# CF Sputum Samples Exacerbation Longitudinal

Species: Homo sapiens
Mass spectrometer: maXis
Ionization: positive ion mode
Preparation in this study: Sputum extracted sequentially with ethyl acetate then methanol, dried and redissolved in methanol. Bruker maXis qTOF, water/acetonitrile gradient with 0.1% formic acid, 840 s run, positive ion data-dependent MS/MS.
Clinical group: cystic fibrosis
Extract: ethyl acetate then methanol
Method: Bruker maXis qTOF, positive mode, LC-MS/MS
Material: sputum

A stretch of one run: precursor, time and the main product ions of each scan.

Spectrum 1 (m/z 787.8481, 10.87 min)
strong (>30%): 158.9647 184.0758 226.9533 265.9663 270.9828 378.9155
medium (5-30%): 309.9902 311.9340 729.4881 729.5446

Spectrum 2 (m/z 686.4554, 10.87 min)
strong (>30%): 158.9644 184.0747 202.9389 226.9560 265.9701 540.8943 590.8130 651.3998 683.4352 684.5739

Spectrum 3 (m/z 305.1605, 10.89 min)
strong (>30%): 305.1609
medium (5-30%): 91.0551 136.9210 195.0615 212.2406 213.2427 234.1099 243.1853 248.1544 250.2562

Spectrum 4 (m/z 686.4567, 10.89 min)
strong (>30%): 158.9704 226.9533 330.2348 362.9282 368.9108 413.1997 494.5672 495.5946 683.4370 686.4576

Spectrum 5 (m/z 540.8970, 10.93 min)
strong (>30%): 135.0039 200.9550 201.9535 264.2680 265.9660
medium (5-30%): 129.9898 202.9899 226.9561 361.2032 539.2663

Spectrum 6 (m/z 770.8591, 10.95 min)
strong (>30%): 226.9540 362.9315 430.9195
medium (5-30%): 184.0763 227.9582 294.9454 498.9158 573.8508 631.5607 725.5132

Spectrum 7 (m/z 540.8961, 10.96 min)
strong (>30%): 129.9885 135.0057 158.9679 200.9549 252.2753 264.2718 265.2739
medium (5-30%): 132.9930 226.9580 254.2896

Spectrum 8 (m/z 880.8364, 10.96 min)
strong (>30%): 226.9533 270.9979 336.9294 338.9765 404.9181 430.9156 494.5640 540.9073 608.8932 746.5101

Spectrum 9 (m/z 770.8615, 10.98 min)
strong (>30%): 226.9532 362.9300
medium (5-30%): 118.9854 158.9648 184.0773 233.1183 294.9453 430.9197 495.5659 498.9067

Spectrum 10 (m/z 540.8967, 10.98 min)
strong (>30%): 200.9561 264.2713 282.2816
medium (5-30%): 129.9886 135.0055 158.9670 226.9543 229.9809 265.2741 282.3297

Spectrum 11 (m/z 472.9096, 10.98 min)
strong (>30%): 129.9878 135.0047 197.9769 200.9552 226.9457 431.4891 470.2826 471.3555 471.3701 471.3837

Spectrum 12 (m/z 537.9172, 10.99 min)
strong (>30%): 200.9545 264.2708
medium (5-30%): 129.9891 140.1182 211.2065 226.9548 252.2693 282.2827 283.2862 495.3822

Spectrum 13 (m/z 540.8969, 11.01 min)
strong (>30%): 129.9874 135.0064 158.9649 200.9552 264.2700 282.2852
medium (5-30%): 130.9901 221.9160 252.2657 539.3495

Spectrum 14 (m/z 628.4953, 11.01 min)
strong (>30%): 124.0929 158.9638 200.9561 218.9229 226.9557 296.2978 366.9220 560.5161 561.5074 582.6517

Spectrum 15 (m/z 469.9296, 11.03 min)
strong (>30%): 129.9863 200.9569 297.0897 302.1121 424.4536 467.5417 468.2348
medium (5-30%): 158.9654 201.0523 265.9672

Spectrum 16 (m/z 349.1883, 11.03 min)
strong (>30%): 349.1901
medium (5-30%): 144.9317 200.1925 213.0064 233.0636 267.0645 347.1882 347.2142

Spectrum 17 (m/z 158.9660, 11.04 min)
strong (>30%): 90.9773 104.9216 115.0522 143.0737 144.0777 145.0788 146.0939
medium (5-30%): 104.0529 149.0650

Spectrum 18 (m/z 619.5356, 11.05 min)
strong (>30%): 158.9679 200.9507 226.9492 619.5286
medium (5-30%): 160.0009 197.9825 276.9404 329.2410 553.2857 617.2239

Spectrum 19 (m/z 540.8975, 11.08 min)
strong (>30%): 129.9913 135.0043 158.9638 200.9561 226.9508
medium (5-30%): 153.0126 265.9728 461.4126 494.8461 505.3135

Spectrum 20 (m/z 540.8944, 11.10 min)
strong (>30%): 129.9884 200.9556 265.9611
medium (5-30%): 135.0042 175.9551 204.0688 251.0912 270.9836 312.8427 473.4341

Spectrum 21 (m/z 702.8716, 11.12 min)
strong (>30%): 226.9550
medium (5-30%): 121.0983 158.9680 184.0762 227.9616 294.9402 339.2940 362.9290 363.9355 430.9174

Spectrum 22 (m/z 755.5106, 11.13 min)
strong (>30%): 200.9535 226.9560 265.9630 362.9311 430.9179 619.5363 620.5361
medium (5-30%): 150.1312 158.9671 336.9338

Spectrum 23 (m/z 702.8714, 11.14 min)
strong (>30%): 226.9537 362.9329
medium (5-30%): 158.9654 184.0764 226.9962 270.9979 294.9412 339.2975 430.9213 539.8164

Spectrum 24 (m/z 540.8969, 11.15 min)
strong (>30%): 200.9532
medium (5-30%): 151.0348 158.9656 197.9798 206.0581 221.9783 265.9663 270.9851 298.9174 330.8789

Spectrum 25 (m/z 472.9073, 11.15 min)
strong (>30%): 132.9878 135.0059 175.0323 200.9516 269.0749
medium (5-30%): 129.9890 158.9641 242.9278 270.0454 470.3258

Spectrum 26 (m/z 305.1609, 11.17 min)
strong (>30%): 91.0551 212.2400 277.1690 305.1584
medium (5-30%): 137.1237 173.0920

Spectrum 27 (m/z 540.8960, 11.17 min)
strong (>30%): 200.9547 226.9533
medium (5-30%): 129.9846 132.9868 135.0047 264.2747 264.3039 265.9695 492.5644 538.4090

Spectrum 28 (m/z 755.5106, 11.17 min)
strong (>30%): 158.9653 226.9506 227.9572 619.5343 620.5290
medium (5-30%): 123.0398 184.0765 434.8898 653.8046 752.5671

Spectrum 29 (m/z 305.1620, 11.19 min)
strong (>30%): 212.2370 305.1620
medium (5-30%): 91.0549 151.1351 162.9090 177.0894 230.1892 289.1440

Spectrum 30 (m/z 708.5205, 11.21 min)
strong (>30%): 226.9557 495.2689 607.3961 608.3985 663.4622 664.4614 665.4855
medium (5-30%): 299.0078 551.3345 552.3361

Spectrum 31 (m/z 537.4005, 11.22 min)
strong (>30%): 129.9898 135.0089 158.9693 250.1146 254.2820 308.1925 469.2000 503.2934 534.8295 537.3975

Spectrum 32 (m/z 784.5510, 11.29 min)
strong (>30%): 116.0791 122.1002 158.9629 183.0975 226.9548 339.2942 362.9271 378.9250 430.9402 607.3839

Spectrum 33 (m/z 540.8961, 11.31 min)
strong (>30%): 135.0035 200.9534
medium (5-30%): 90.9792 129.9910 158.9643 197.9746 281.1459 357.2803 505.8237 522.5113

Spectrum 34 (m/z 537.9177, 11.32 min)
strong (>30%): 102.0930 150.1361 200.9557 226.9501 254.2836 265.9628 279.1140 311.0465 352.8029 366.9067

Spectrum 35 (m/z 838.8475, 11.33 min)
strong (>30%): 226.9536 362.9322 430.9185 498.9040
medium (5-30%): 158.9662 243.9432 294.9485 363.9321 566.8940 569.2975

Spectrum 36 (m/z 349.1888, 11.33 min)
strong (>30%): 349.1851
medium (5-30%): 127.0388 127.1465 147.1202 175.0350 205.0395 212.9657 258.1026 293.1409 318.2232

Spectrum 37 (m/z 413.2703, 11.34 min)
strong (>30%): 123.0398 140.9685 150.1300 158.1572 159.1587 303.0953 366.2247 410.4333
medium (5-30%): 209.0370 302.1640

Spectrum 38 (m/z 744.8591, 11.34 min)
strong (>30%): 184.0743 226.9528 292.1978 336.9337 362.9284 406.9663 472.9085 474.9522 540.8987 742.5840

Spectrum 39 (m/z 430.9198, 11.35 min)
strong (>30%): 158.9666 226.9553
medium (5-30%): 122.9295 157.9908 175.0402 176.9756 223.1005 255.1568 270.8865 429.3074

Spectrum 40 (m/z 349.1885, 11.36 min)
strong (>30%): 349.1846
medium (5-30%): 330.1697 332.2306 347.2439
weak (<5%): 235.8886

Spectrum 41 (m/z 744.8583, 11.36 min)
strong (>30%): 184.0772 185.0778 200.9561 226.9556 227.9676 265.9664 270.9782 329.2193 336.9291 404.9248

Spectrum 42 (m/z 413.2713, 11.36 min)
strong (>30%): 150.1333 159.1562 189.0190 226.9607 243.0085 267.0645 411.3611
medium (5-30%): 158.1560 181.0522 261.1457

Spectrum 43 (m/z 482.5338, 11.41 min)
strong (>30%): 254.2871 330.8934 464.5279 482.5378
medium (5-30%): 212.9512 226.2566 279.9692 372.8662 466.5611 480.5669

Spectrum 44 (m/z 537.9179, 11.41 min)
strong (>30%): 129.9875 132.9884 158.9672 197.9776 200.9559 226.9520 254.2903 264.2683 282.3185 398.8860

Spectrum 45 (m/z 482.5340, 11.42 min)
strong (>30%): 482.5334
medium (5-30%): 143.1713 200.9535 222.9133 226.2581 244.2883 254.2862 273.1942 282.3262 480.3880

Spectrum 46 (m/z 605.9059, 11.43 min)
strong (>30%): 200.9546 226.9518
medium (5-30%): 158.9624 215.1262 241.9672 265.9639 282.3157 336.9276 581.8546 603.4216

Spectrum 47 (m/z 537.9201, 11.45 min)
strong (>30%): 129.9890 130.1691 158.9658 197.9753 200.9550 256.3089 265.9663 312.8885 378.9202 534.5258

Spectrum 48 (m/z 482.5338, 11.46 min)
strong (>30%): 482.5361
medium (5-30%): 211.0966 226.2586 231.2503 254.2880 258.3041 265.9695 322.8660 374.3087 464.5250

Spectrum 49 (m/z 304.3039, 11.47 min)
strong (>30%): 91.0532 92.0587 133.0872 168.0728 172.1115 212.2366 234.1069 241.1660 277.1690 288.1702

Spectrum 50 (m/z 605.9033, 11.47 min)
strong (>30%): 200.9545 226.9529 265.9655
medium (5-30%): 90.9849 129.9882 136.1188 197.9743 229.2360 282.3204 467.8560

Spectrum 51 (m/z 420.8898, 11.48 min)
strong (>30%): 150.1336 158.9664 216.9192 218.9170 226.9563 240.9158 266.9897 311.1133 353.2591 419.2830

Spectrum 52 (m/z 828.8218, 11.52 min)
strong (>30%): 158.9668 226.9545 265.9533 420.8862 422.8882 557.8848 566.9036 624.8584 692.8395 763.8029

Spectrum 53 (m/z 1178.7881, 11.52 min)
strong (>30%): 226.9570 362.9339 566.8873 594.8156 702.9149 770.8593 840.8467 910.8030
medium (5-30%): 514.8649 1026.4349

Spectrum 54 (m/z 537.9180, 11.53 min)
strong (>30%): 129.9880 158.9688 200.9540 226.9561 241.7536 254.2907 282.2816 333.3052 535.8242
medium (5-30%): 309.1646

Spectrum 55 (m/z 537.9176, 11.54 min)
strong (>30%): 129.9906 158.9664 197.9769 200.9546 226.9559
medium (5-30%): 132.9908 213.0296 265.9676 319.1967 336.9242

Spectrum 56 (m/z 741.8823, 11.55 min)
strong (>30%): 200.9543 226.9573 227.9572 336.9335
medium (5-30%): 265.9639 294.9325 381.3038 399.2295 464.9333 472.9126

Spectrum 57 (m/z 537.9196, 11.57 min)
strong (>30%): 129.9885 158.9677 200.9527 226.9580
medium (5-30%): 176.0686 327.3515 434.2426 495.4927 535.3411 535.4833

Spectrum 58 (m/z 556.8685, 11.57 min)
strong (>30%): 106.9556 129.9853 158.9692 200.9509 216.9261 226.9535 227.9557 330.8955 459.2605 554.3732

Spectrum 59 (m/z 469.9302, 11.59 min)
strong (>30%): 129.9911 158.9649 200.9537
medium (5-30%): 132.9871 172.1115 197.9826 198.9976 207.1079 265.9663 336.9229

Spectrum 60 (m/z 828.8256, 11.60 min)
strong (>30%): 226.9550
medium (5-30%): 184.0778 216.9242 237.1067 270.9816 352.9039 362.9313 420.8938 472.8994 824.5715

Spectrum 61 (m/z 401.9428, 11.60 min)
strong (>30%): 129.9876 136.1156 159.9632 226.9547 253.1104 265.9631 294.9496 297.1720 307.1174 311.2991

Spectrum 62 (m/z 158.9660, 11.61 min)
strong (>30%): 130.0670 145.0764 146.0845
medium (5-30%): 131.5214
weak (<5%): 52.8802

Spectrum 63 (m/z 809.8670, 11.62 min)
strong (>30%): 150.1297 226.9543
medium (5-30%): 151.1473 238.0792 265.9593 336.9320 363.3018 469.9241 535.2485 751.5681

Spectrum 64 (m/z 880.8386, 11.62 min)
strong (>30%): 218.1080 226.9554 404.9121 430.9138 498.8943 537.9247 540.8942 605.9043 608.8981 741.8693

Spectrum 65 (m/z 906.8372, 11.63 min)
strong (>30%): 226.9544 362.9308 430.9171 498.9143 566.8922
medium (5-30%): 132.9517 158.9689 200.9592 499.9460 540.8943

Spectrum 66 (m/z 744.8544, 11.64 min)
strong (>30%): 184.0738 226.9560 336.9300 404.9215 430.9292 472.9077 540.8949
medium (5-30%): 200.9543 474.9438 608.8815

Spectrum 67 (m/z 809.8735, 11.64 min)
strong (>30%): 150.1287 226.9539 336.9301
medium (5-30%): 135.1199 265.9633 294.9426 404.9141 430.9129 469.9384 472.9047

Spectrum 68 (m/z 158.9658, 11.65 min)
strong (>30%): 118.0641 121.9649 129.0544 142.0662 144.0681 145.0755 146.0903

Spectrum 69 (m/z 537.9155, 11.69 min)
strong (>30%): 129.9884 158.9651 197.9739 200.9549 265.9677
medium (5-30%): 199.9645 201.9507 221.9724 226.9526 287.0396

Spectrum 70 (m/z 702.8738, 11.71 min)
strong (>30%): 226.9541
medium (5-30%): 150.1273 158.9664 203.0722 227.9606 294.9441 307.1732 362.9286 363.9296 430.9152

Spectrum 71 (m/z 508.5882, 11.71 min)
strong (>30%): 508.5864
medium (5-30%): 129.9878 200.9553 311.1765 365.8896 370.8859 371.1558 391.2177 443.2971 492.7057

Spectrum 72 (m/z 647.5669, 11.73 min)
strong (>30%): 109.1048 129.9875 134.9996 184.0720 193.0847 226.9578 242.9258 282.3139 645.6122 647.5619

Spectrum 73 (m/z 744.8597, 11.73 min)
strong (>30%): 200.9540 226.9518 265.9625 268.9346 270.9857 336.9332 362.9319 404.9160
medium (5-30%): 294.9401 401.9351

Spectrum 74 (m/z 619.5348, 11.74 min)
strong (>30%): 200.9513 226.9571 276.9338 619.5312
medium (5-30%): 135.0065 179.0680 228.9589 282.9508 288.8937 341.3172

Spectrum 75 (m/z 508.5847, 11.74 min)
strong (>30%): 508.5887
medium (5-30%): 158.9679 232.9330 233.0484 236.9933 265.9616 270.3222 298.9140 339.1476 371.1658

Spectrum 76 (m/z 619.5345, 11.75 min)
strong (>30%): 158.9640 200.9522 226.9557 265.9648 619.5309
medium (5-30%): 120.9888 369.9130 389.2088 447.9225 617.4949

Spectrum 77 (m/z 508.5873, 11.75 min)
strong (>30%): 508.5888
medium (5-30%): 190.0986 216.9245 221.1104 226.9475 366.9716 489.5214 493.5587 505.4299 506.3157

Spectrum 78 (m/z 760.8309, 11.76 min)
strong (>30%): 184.0768 216.9252 226.9552 243.9370 294.9383 336.9339 362.9301 488.8788 556.8743 560.7775

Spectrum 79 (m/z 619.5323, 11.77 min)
strong (>30%): 619.5375
medium (5-30%): 158.9619 175.9604 198.2319 218.9229 226.9575 240.9745 247.9256 263.1307 583.3774

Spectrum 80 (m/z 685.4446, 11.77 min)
strong (>30%): 619.5334 620.5438 685.4462
medium (5-30%): 121.0654 158.9638 226.9538 258.1506 296.1231 336.9339 355.0643

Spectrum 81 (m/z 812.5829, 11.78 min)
strong (>30%): 150.1294 265.9651
medium (5-30%): 135.1070 151.1319 226.9545 336.9221 404.9146 406.9451 469.9274 474.9424

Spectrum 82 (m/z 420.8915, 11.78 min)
strong (>30%): 108.9594 158.9638 177.0074 200.9620 216.9303 218.9229 219.0997 321.1461 360.3225 419.2332

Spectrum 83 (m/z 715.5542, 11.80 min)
strong (>30%): 158.9687 226.9583 270.9757 647.5632 648.5698
medium (5-30%): 174.9376 242.9309 265.9650 405.9139 649.5831

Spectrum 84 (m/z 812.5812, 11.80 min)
strong (>30%): 150.1292 151.1311 226.9523
medium (5-30%): 200.9542 265.9665 270.9843 294.9430 336.9360 469.9246 472.9128

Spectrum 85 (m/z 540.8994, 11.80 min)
strong (>30%): 135.0049 158.9662 200.9519
medium (5-30%): 162.0516 270.9784 283.3326 291.9869 325.0654 336.9302 476.4181

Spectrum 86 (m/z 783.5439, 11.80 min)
strong (>30%): 184.0706 226.9576 270.9823 375.9413 430.9159 647.5690 648.5631 649.5757 781.5940
medium (5-30%): 158.9673

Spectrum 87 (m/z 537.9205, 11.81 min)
strong (>30%): 116.0577 132.9874 158.9660 197.9758 198.9835 200.9543 230.1168 265.9660 282.3385 366.9106

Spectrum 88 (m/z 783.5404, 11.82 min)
strong (>30%): 362.9279 430.9189 647.5663 648.5699
medium (5-30%): 309.9953 331.1324 597.4639 649.5524 779.5256 781.5618

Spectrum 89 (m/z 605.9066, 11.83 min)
strong (>30%): 200.9544 226.9528 265.9671 282.3153
medium (5-30%): 129.9895 158.9597 243.9463 268.2953 490.8654 538.3378

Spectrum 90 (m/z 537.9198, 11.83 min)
strong (>30%): 129.9890 145.0276 158.9664 159.9606 181.0951 200.9558 265.9651 429.2226 536.3080
medium (5-30%): 266.9279

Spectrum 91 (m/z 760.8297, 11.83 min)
strong (>30%): 158.9693 184.0747 226.9513 362.9307 420.8880 436.4850 443.8630 647.5595
medium (5-30%): 216.9234 352.9088

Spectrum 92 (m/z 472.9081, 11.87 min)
strong (>30%): 129.9885 135.0040 172.1131 200.9584 227.0987 471.3376 471.3713
medium (5-30%): 223.9575 265.9631 339.1586

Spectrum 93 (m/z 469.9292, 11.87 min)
strong (>30%): 129.9884 158.9680 162.9421 193.0792 197.9753 198.9555 199.0341 200.9568 209.0889 443.1924

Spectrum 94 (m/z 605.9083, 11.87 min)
strong (>30%): 200.9553 226.9554 265.9630 282.3201 503.2176
medium (5-30%): 135.0505 158.9619 283.3158 294.9483 560.7823

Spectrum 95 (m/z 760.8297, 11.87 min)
strong (>30%): 184.0739 226.9545 352.9059 354.8994
medium (5-30%): 176.9412 216.9294 266.9702 418.3779 420.8987 474.9554

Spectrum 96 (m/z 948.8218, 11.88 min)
strong (>30%): 201.9620 226.9545 362.9323 469.9128 469.9436 499.0075 537.9214 604.8858 608.8862 702.8770

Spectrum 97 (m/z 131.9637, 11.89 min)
strong (>30%): 117.0568 118.0645

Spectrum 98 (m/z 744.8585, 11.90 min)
strong (>30%): 226.9572 336.9319 430.9134 472.9090 540.8903
medium (5-30%): 135.0019 184.0720 265.9692 404.9226 474.9607

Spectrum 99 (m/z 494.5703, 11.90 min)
strong (>30%): 494.5700
medium (5-30%): 158.9620 159.9632 225.0578 226.9579 240.2706 242.2831 277.1558 307.1558 358.2327

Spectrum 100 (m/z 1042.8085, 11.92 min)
strong (>30%): 226.9532 362.9371 430.9215 498.9089 566.8986 634.8849 702.8754 702.9103 703.8741 770.8563
